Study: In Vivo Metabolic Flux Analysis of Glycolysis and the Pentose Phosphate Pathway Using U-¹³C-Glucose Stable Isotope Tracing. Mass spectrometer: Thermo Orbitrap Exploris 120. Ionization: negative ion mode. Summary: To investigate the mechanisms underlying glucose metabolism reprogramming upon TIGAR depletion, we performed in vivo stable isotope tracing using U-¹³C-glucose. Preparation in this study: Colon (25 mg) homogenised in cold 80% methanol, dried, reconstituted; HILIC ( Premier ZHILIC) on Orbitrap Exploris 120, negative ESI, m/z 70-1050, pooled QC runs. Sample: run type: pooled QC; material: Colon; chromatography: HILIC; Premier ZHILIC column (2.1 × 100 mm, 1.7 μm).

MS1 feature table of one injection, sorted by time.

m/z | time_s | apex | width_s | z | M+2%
275.144 | 27 | 3.7e5 | 2 | - | -
254.140 | 27 | 2.5e5 | 4 | - | -
514.263 | 27 | 2.1e5 | 3 | - | -
375.290 | 27 | 1.4e6 | 3 | 1 | -
248.133 | 27 | 1.3e6 | 2 | - | -
243.197 | 27 | 8.8e5 | 4 | - | -
187.088 | 27 | 8.6e5 | 1 | - | -
214.099 | 27 | 7.9e5 | 1 | - | -
433.332 | 27 | 4.3e5 | 5 | - | -
559.304 | 27 | 3.8e5 | 4 | - | -
837.547 | 27 | 3.8e5 | 4 | - | -
802.560 | 27 | 3.3e5 | 4 | - | -
558.333 | 27 | 3.2e5 | 5 | - | -
909.549 | 27 | 3.0e5 | 3 | - | -
179.108 | 27 | 2.9e5 | 2 | - | -
810.529 | 28 | 1.6e6 | 4 | 1 | -
267.197 | 28 | 9.1e5 | 3 | - | -
860.538 | 28 | 7.5e5 | 4 | - | -
530.289 | 28 | 6.8e5 | 4 | - | -
881.518 | 28 | 6.7e5 | 4 | 1 | -
504.273 | 28 | 6.1e5 | 4 | 1 | -
235.137 | 28 | 5.9e5 | 2 | - | -
789.548 | 28 | 5.8e5 | 7 | - | -
183.005 | 28 | 5.6e5 | 1 | - | -
630.378 | 28 | 4.3e5 | 5 | 1 | -
470.299 | 28 | 3.2e5 | 4 | - | -
778.597 | 28 | 3.1e5 | 4 | 1 | -
628.198 | 28 | 2.7e5 | 4 | - | -
472.219 | 28 | 2.7e5 | 4 | - | -
214.145 | 28 | 2.6e5 | 2 | - | -
509.308 | 28 | 2.6e5 | 2 | - | -
431.316 | 28 | 2.1e5 | 4 | - | -
808.511 | 28 | 2.1e5 | 5 | - | -
538.351 | 28 | 1.3e6 | 5 | - | -
557.289 | 28 | 8.0e5 | 5 | - | -
585.352 | 28 | 6.6e5 | 4 | 1 | -
626.346 | 28 | 6.4e5 | 4 | - | -
512.307 | 28 | 5.9e5 | 5 | - | -
596.393 | 28 | 5.2e5 | 6 | 1 | -
610.409 | 28 | 5.1e5 | 4 | - | -
315.254 | 28 | 4.9e5 | 5 | - | -
283.192 | 28 | 3.5e5 | 2 | - | -
301.006 | 28 | 3.0e5 | 1 | - | -
535.304 | 28 | 2.9e5 | 5 | - | -
246.117 | 28 | 2.8e5 | 2 | - | -
451.267 | 28 | 2.2e5 | 2 | - | -
212.075 | 28 | 2.2e5 | 5 | - | -
118.993 | 28 | 1.5e6 | 1 | - | -
199.007 | 28 | 1.1e6 | 1 | - | -
485.327 | 28 | 8.1e5 | 5 | 1 | -
605.366 | 28 | 5.2e5 | 6 | - | -
328.213 | 28 | 4.4e5 | 2 | - | -
301.016 | 28 | 2.7e5 | 5 | - | -
211.056 | 28 | 2.6e5 | 1 | - | -
510.347 | 28 | 2.6e5 | 5 | - | -
856.508 | 28 | 2.6e5 | 4 | - | -
481.277 | 28 | 2.4e5 | 3 | - | -
750.565 | 28 | 2.3e5 | 4 | - | -
315.197 | 28 | 2.0e5 | 1 | - | -
225.008 | 29 | 1.9e6 | 2 | - | -
883.534 | 29 | 1.6e6 | 5 | 1 | -
556.276 | 29 | 1.5e6 | 6 | - | -
230.997 | 29 | 9.4e5 | 1 | - | -
887.559 | 29 | 8.1e5 | 6 | - | -
93.009 | 29 | 6.8e5 | 1 | - | -
73.030 | 29 | 5.9e5 | 31 | - | -
607.381 | 29 | 5.1e5 | 6 | - | -
201.023 | 29 | 4.4e5 | 2 | - | -
135.045 | 29 | 4.0e5 | 1 | - | -
441.301 | 29 | 3.9e5 | 4 | - | -
245.012 | 29 | 3.9e5 | 1 | - | -
800.581 | 29 | 3.7e5 | 3 | - | -
798.566 | 29 | 2.0e5 | 2 | - | -
760.514 | 29 | 2.0e5 | 2 | - | -
236.105 | 29 | 2.0e6 | 2 | 1 | -
858.522 | 29 | 1.5e6 | 4 | 1 | -
566.382 | 29 | 9.9e5 | 5 | 1 | -
533.289 | 29 | 9.3e5 | 6 | 1 | -
313.239 | 29 | 8.3e5 | 4 | - | -
786.529 | 29 | 7.4e5 | 6 | 1 | -
469.296 | 29 | 6.7e5 | 5 | - | -
776.581 | 29 | 4.5e5 | 4 | - | -
183.139 | 29 | 4.2e5 | 5 | - | -
627.350 | 29 | 4.0e5 | 5 | - | -
227.165 | 29 | 3.7e5 | 3 | - | -
226.007 | 29 | 3.2e5 | 2 | - | -
151.040 | 29 | 3.1e5 | 1 | - | -
260.144 | 29 | 3.0e5 | 2 | - | -
234.117 | 29 | 3.0e5 | 1 | - | -
265.181 | 29 | 2.8e5 | 4 | - | -
220.147 | 29 | 2.3e5 | 2 | - | -
871.534 | 29 | 2.0e5 | 2 | - | -
855.502 | 29 | 3.5e5 | 4 | - | -
632.393 | 29 | 3.1e5 | 4 | - | -
774.566 | 29 | 2.8e5 | 3 | - | -
807.502 | 29 | 2.5e5 | 5 | - | -
172.958 | 29 | 2.2e5 | 2 | - | -
784.514 | 29 | 2.1e5 | 4 | - | -
309.171 | 29 | 6.1e5 | 3 | - | -
861.549 | 29 | 5.5e5 | 4 | - | -
